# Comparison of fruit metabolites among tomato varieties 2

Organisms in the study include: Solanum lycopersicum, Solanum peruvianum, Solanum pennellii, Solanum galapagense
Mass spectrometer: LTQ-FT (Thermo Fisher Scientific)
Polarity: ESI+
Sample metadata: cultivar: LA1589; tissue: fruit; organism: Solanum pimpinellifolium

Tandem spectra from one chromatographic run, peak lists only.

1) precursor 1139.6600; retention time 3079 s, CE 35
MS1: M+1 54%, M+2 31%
strong (>30%): 1081.577 1121.599
weak (<5%): 1010.483 1053.604 1111.589 1082.609 879.560 914.567 1122.537

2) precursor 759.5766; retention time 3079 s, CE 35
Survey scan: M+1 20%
strong (>30%): 496.490 502.360 548.489 281.117 618.515 553.456 750.529 497.231 713.519
medium (5-30%): 456.364 743.470 640.399 693.674 517.389 503.235 249.034 597.456 430.216

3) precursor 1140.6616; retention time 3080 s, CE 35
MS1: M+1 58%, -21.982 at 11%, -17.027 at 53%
strong (>30%): 1082.547 1081.632 1122.588 1121.603
weak (<5%): 1010.494 1011.576 1054.613 1112.617 1053.664 1111.527 1083.593 915.574

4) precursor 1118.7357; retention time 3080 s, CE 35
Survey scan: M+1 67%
strong (>30%): 648.091 1086.600 1090.822 615.419 1007.991 445.229 833.319 668.501 915.283 987.152
medium (5-30%): 728.031 990.062 496.590 709.527 504.667 971.653 1013.702 1089.619

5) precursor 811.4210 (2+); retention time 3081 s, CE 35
strong (>30%): 737.049 680.398
medium (5-30%): 1165.519 736.435 666.262 788.283 722.859 788.942 793.584 1222.534 737.908 1164.508 1066.454 1166.468 728.145
weak (<5%): 723.635 995.403 1065.393

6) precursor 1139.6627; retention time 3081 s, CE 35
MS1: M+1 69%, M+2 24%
strong (>30%): 1081.571 1121.582
weak (<5%): 1010.520 1053.538 1082.566 1111.526 914.607 1122.610 879.506

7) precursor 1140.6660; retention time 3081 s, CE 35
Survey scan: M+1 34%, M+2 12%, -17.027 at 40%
strong (>30%): 1082.622 1081.720 1122.613
medium (5-30%): 1121.754
weak (<5%): 1011.580 1112.565 1054.670 1083.655 1010.582 1111.650 915.485 914.547 1123.521

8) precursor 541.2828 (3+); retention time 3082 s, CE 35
strong (>30%): 736.262 736.908
medium (5-30%): 491.352 509.662 525.680
weak (<5%): 679.767 582.824 680.481 497.772 482.072 456.295 626.391 1221.484 808.256 503.945 533.501 474.706 1222.622

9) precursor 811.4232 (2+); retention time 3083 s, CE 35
strong (>30%): 736.919 680.704
medium (5-30%): 788.440 1165.507 680.008 666.406 793.638 723.047 1164.616 1166.476
weak (<5%): 801.877 728.520 737.977 1222.537 1066.455 727.734 1065.466 671.369

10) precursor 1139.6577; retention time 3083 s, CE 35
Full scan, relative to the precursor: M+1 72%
strong (>30%): 1081.579 1121.564
weak (<5%): 1010.458 1082.457 1053.608 1111.667 1122.532 1077.741

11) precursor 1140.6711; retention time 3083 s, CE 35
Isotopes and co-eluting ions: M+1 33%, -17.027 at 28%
strong (>30%): 1082.554 1122.627 1081.570
medium (5-30%): 1121.798
weak (<5%): 1011.672 1112.667 1054.491 1083.619 1010.444

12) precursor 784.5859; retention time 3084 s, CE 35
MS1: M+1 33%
strong (>30%): 643.382 680.101 766.510 502.466 522.326 623.264 554.980 553.313
medium (5-30%): 504.324 506.825 500.870 701.829 520.422 644.058 743.481 421.357 767.575 387.302

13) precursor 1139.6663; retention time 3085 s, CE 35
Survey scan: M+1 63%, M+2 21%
strong (>30%): 1081.569 1121.573
weak (<5%): 1010.497 1111.620 1082.559 1053.570 914.537 1122.495

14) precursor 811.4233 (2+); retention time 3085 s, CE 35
strong (>30%): 736.985 680.252
medium (5-30%): 788.332 1165.478 680.970 736.365 722.871 666.228 1222.515 728.128 788.992 1164.416 1066.481 1166.474
weak (<5%): 793.884 666.891 793.252 723.548

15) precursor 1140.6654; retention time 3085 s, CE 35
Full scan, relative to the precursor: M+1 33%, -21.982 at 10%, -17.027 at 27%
strong (>30%): 1082.547 1081.521 1122.552
medium (5-30%): 1121.572
weak (<5%): 1011.634 1010.564 1054.600 1112.631 1053.566 1111.606 1083.430 914.557

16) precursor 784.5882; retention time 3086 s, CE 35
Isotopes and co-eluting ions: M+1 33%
strong (>30%): 502.111 643.335 504.335 520.297
medium (5-30%): 632.126 776.050 725.533 766.388 555.368 548.078 730.595 761.305 430.461 528.298 599.476 559.162 327.183 517.399

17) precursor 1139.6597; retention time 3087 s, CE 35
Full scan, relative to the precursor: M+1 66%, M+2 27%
strong (>30%): 1081.548 1121.611
weak (<5%): 1010.518 1082.540 1053.530 1111.664 1122.710 914.498

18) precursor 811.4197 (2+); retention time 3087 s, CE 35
strong (>30%): 736.762 680.228 737.454
medium (5-30%): 788.460 1165.608 666.234 1164.729 680.989 722.879 1222.577 793.603 1066.457 1166.571
weak (<5%): 728.170 1065.370 667.179 794.427 1221.663

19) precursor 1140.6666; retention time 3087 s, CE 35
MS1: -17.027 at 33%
strong (>30%): 1082.571 1122.622 1081.562
medium (5-30%): 1121.603
weak (<5%): 1011.582 1054.551 1112.621 1083.507 1010.547 880.508 1053.463 1123.516 915.628

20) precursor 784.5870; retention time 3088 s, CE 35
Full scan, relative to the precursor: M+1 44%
strong (>30%): 283.352 643.400
medium (5-30%): 564.000 504.539 558.730 502.334 360.316 520.516 622.256 759.369 493.664 620.865 712.368 522.365 235.261 260.006 330.139 499.446

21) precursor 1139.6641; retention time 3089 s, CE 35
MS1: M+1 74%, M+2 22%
strong (>30%): 1081.535 1121.560
weak (<5%): 1010.614 1082.532 1111.701 1053.548 914.641 879.427

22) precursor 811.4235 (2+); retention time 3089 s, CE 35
strong (>30%): 736.916 680.242
medium (5-30%): 788.542 1165.538 680.987 666.173 793.702 722.795 1222.617 1066.452 728.088
weak (<5%): 1164.477 802.160 1166.496 667.180 1065.376 723.672 794.430

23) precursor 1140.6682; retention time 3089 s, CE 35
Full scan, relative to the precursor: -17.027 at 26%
strong (>30%): 1082.594 1081.557 1122.605
medium (5-30%): 1121.642
weak (<5%): 1011.580 1010.554 1054.573 1112.620 1111.577 1053.563 914.520 1083.674 1123.537 915.427 1078.612

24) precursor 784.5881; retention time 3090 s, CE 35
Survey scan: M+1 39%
strong (>30%): 283.329 643.371 766.545 502.445
medium (5-30%): 622.976 560.479 553.432 554.465 504.418 632.440 684.417 456.391 548.524 649.477 499.879 756.368 590.647 682.928

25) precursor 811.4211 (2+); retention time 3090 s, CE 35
strong (>30%): 736.784 680.215 737.471
medium (5-30%): 788.474 1165.474 680.994 722.904 666.199 793.701 1164.457 1066.447 1222.588 1166.454 728.064 666.908
weak (<5%): 995.554 1065.500 802.109

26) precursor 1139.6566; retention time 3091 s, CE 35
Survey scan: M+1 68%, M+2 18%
strong (>30%): 1081.563 1121.629
weak (<5%): 1010.530 1111.556 1053.426 1082.649 914.551

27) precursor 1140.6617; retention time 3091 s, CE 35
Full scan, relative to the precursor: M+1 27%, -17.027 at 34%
strong (>30%): 1081.599 1082.583 1122.592 1121.610
weak (<5%): 1011.580 1010.521 1112.600 1054.626 1053.580 1111.574 1083.461 914.536 915.463

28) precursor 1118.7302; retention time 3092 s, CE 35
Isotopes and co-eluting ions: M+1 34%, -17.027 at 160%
strong (>30%): 969.553 982.435 1004.887 496.342 538.274 406.443 1067.264
medium (5-30%): 615.478 681.088 795.454 721.823 857.816 722.503

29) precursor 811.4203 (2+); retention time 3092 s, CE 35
strong (>30%): 736.931 680.523
medium (5-30%): 1165.493 788.321 722.884 679.897 1222.525 666.331 1164.535 793.635 1066.573 1166.599 737.890 789.039
weak (<5%): 801.836 727.844 1065.155 665.690

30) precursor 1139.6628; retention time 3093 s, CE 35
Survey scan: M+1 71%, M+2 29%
strong (>30%): 1081.560 1121.599
weak (<5%): 1053.576 1082.661 1010.610 1111.590 914.566 1122.574

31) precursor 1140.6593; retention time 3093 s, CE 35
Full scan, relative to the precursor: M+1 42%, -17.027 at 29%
strong (>30%): 1082.628 1081.588 1122.588
medium (5-30%): 1121.637
weak (<5%): 1010.571 1011.714 1054.541 1112.709 1111.569 1053.560 1083.609 915.582 914.502

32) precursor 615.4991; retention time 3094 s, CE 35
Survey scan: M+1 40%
strong (>30%): 597.473
medium (5-30%): 523.505 541.507 505.442 559.445 531.432 517.423 337.410 491.465 489.446 335.309 503.440 545.349 339.399 557.343
weak (<5%): 459.298 475.549 471.468

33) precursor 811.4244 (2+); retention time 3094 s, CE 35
strong (>30%): 736.830 680.234
medium (5-30%): 737.509 1165.503 680.957 723.184 788.317 666.457 793.590 1164.432 788.929 1066.494 728.093 1222.526 1166.547
weak (<5%): 1065.518 802.007 794.503

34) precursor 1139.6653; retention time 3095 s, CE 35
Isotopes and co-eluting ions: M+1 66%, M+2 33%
strong (>30%): 1081.573 1121.550
weak (<5%): 1010.647 1082.637 1053.663 1111.554 914.518 1122.674

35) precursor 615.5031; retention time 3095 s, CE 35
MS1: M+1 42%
strong (>30%): 597.404 523.477
medium (5-30%): 541.507 505.493 517.454 491.400 335.340 531.305 337.351 489.421 503.375 559.444 545.411 579.453 339.421 317.325 557.512 475.471

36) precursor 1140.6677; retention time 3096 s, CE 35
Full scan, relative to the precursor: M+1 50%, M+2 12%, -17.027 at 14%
strong (>30%): 1082.583 1122.595
medium (5-30%): 1081.592 1121.972
weak (<5%): 1011.617 1054.568 1112.522 1123.504 915.484

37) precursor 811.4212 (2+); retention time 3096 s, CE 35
strong (>30%): 736.924 680.229
medium (5-30%): 788.512 1165.472 666.453 680.950 793.623 722.761 1222.506 1164.393 728.138 1166.512
weak (<5%): 737.921 723.466 1066.415 995.456 1065.457 1223.556

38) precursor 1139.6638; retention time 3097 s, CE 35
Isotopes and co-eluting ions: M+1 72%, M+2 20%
strong (>30%): 1081.535 1121.578
weak (<5%): 1082.592 1010.596 1053.527 1111.607 1122.670 879.609 914.525

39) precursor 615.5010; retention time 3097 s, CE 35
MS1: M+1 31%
strong (>30%): 597.468
medium (5-30%): 523.483 541.388 531.365 337.348 559.464 503.312 545.320 505.390 517.352 579.503 317.247 339.310 335.367 491.361 477.380 475.471 315.221

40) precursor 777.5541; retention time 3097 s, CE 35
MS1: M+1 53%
strong (>30%): 553.446 615.399
medium (5-30%): 759.536 548.777 754.332 638.449 337.218 567.416 677.337 558.729 613.298 554.123 650.542 548.020 506.655
weak (<5%): 501.956 758.548 643.554

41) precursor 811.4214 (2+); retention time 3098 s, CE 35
strong (>30%): 736.754 680.243 737.488
medium (5-30%): 788.477 1165.601 680.966 722.807 666.521 1164.584 1222.548 794.005 793.211 1166.570 728.071 1066.515 1221.549
weak (<5%): 665.744 995.504

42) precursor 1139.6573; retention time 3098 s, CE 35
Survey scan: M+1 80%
strong (>30%): 1081.589 1121.583
weak (<5%): 1111.662 1053.594 1010.642 1082.655 1122.418 914.490

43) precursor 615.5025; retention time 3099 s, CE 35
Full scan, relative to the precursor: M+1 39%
strong (>30%): 597.493
medium (5-30%): 523.534 541.443 505.406 531.419 337.259 517.290 545.419 491.400 489.383 317.284 559.493 503.476 335.334
weak (<5%): 477.295 557.537 333.292 415.372

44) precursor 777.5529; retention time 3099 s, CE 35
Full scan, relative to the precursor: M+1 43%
strong (>30%): 615.519 553.792 759.360 702.521 729.406
medium (5-30%): 741.368 489.254 723.475 659.077 433.974 341.393 631.531 575.514 597.529 657.456 497.306 649.903 629.137

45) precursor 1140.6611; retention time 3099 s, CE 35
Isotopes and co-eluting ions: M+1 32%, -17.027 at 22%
strong (>30%): 1082.601 1081.653 1122.558
medium (5-30%): 1121.578
weak (<5%): 1112.684 1011.562 1054.634 1083.574 1010.585 1111.509 1053.603 915.595

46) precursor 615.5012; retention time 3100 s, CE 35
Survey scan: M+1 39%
strong (>30%): 597.426
medium (5-30%): 523.435 541.458 505.547 337.319 559.469 531.417 517.431 317.329 491.478 335.317 503.374 545.531 435.295 489.471
weak (<5%): 343.279 477.356 333.331

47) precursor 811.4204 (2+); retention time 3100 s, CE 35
strong (>30%): 736.987 680.367
medium (5-30%): 788.422 1165.603 736.329 666.142 722.984 1164.605 793.739 1222.664 1065.464 737.927 681.513 789.325 1066.484 802.163 1166.659
weak (<5%): 1221.455

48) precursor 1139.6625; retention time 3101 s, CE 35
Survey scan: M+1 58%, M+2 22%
strong (>30%): 1081.539 1121.589
weak (<5%): 1010.418 1053.638 1111.546 1082.718 1122.699 914.414 879.465

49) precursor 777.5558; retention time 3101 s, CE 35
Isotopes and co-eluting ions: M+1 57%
strong (>30%): 615.443 759.330 553.629
medium (5-30%): 702.847 554.387 349.427 489.174 433.419 757.567 357.238 503.397 627.355 502.088 407.317 558.753 459.295 359.441 743.057

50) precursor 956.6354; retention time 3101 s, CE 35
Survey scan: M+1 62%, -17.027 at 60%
strong (>30%): 615.494
medium (5-30%): 909.512 939.515 680.566 938.022 912.241 874.391 789.867 699.533 445.216 864.389 710.863 816.300 775.843 872.321 489.459
weak (<5%): 774.655 373.660

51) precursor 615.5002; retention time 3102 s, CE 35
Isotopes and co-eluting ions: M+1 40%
strong (>30%): 597.444 523.516
medium (5-30%): 541.483 531.394 505.457 337.366 517.378 335.374 503.510 545.527 491.468 559.421 579.465 417.347 403.482 489.468
weak (<5%): 317.381 477.468

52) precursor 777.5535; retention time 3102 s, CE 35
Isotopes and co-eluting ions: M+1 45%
strong (>30%): 553.721 615.144 615.774 741.647 759.401 548.168
medium (5-30%): 579.495 337.217 554.449 685.631 407.657 549.252 649.500 263.206 723.563 478.139 699.426 335.340

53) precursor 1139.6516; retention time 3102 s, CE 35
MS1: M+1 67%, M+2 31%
strong (>30%): 1081.533 1121.622
weak (<5%): 1053.570 1010.558 1111.559 1082.553 914.585 1122.583

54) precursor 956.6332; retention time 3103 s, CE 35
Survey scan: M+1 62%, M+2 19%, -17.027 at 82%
strong (>30%): 615.487 554.362
medium (5-30%): 896.705 937.885 433.356 597.631 570.575 886.208 847.490 729.193 625.278 545.519 447.491 608.679 489.284 938.747 689.201 700.157

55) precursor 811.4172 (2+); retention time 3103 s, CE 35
strong (>30%): 736.822 680.653 737.518
medium (5-30%): 1165.523 788.585 666.289 679.804 793.708 722.953 1222.554 1164.557 1066.562 1166.579 1065.671 802.247
weak (<5%): 995.357 1221.668 794.448

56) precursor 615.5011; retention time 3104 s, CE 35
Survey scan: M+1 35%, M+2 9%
strong (>30%): 597.465
medium (5-30%): 523.532 541.500 505.349 531.463 517.330 503.340 337.351 339.400 491.389 559.573 579.502 489.498 477.332 261.269 335.374 259.144 317.291

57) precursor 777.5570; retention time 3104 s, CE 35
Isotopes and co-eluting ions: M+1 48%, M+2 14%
strong (>30%): 615.540 553.578
medium (5-30%): 759.119 702.943 554.205 614.925 489.745 405.266 678.543 723.467 649.495 497.366 646.165 317.035 607.556 759.931 745.465 713.732

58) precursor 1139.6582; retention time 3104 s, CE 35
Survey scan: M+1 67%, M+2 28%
strong (>30%): 1081.546 1121.573
weak (<5%): 1010.507 1082.528 1111.586 1053.592 914.557 1122.693

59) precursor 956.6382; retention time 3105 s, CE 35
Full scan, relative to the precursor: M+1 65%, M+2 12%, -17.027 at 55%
strong (>30%): 597.384 615.506 570.413 487.022 343.170
medium (5-30%): 830.047 341.221 335.315 829.373 911.039 759.307 658.202 353.845 700.625 788.205 942.266 784.381 710.952

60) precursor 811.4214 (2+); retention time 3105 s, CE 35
strong (>30%): 736.805 680.301
medium (5-30%): 737.538 1165.553 788.452 681.063 666.212 722.788 1164.598 1066.518 793.655 1222.571 1065.399
weak (<5%): 667.028 723.530 1166.670 727.676 802.067
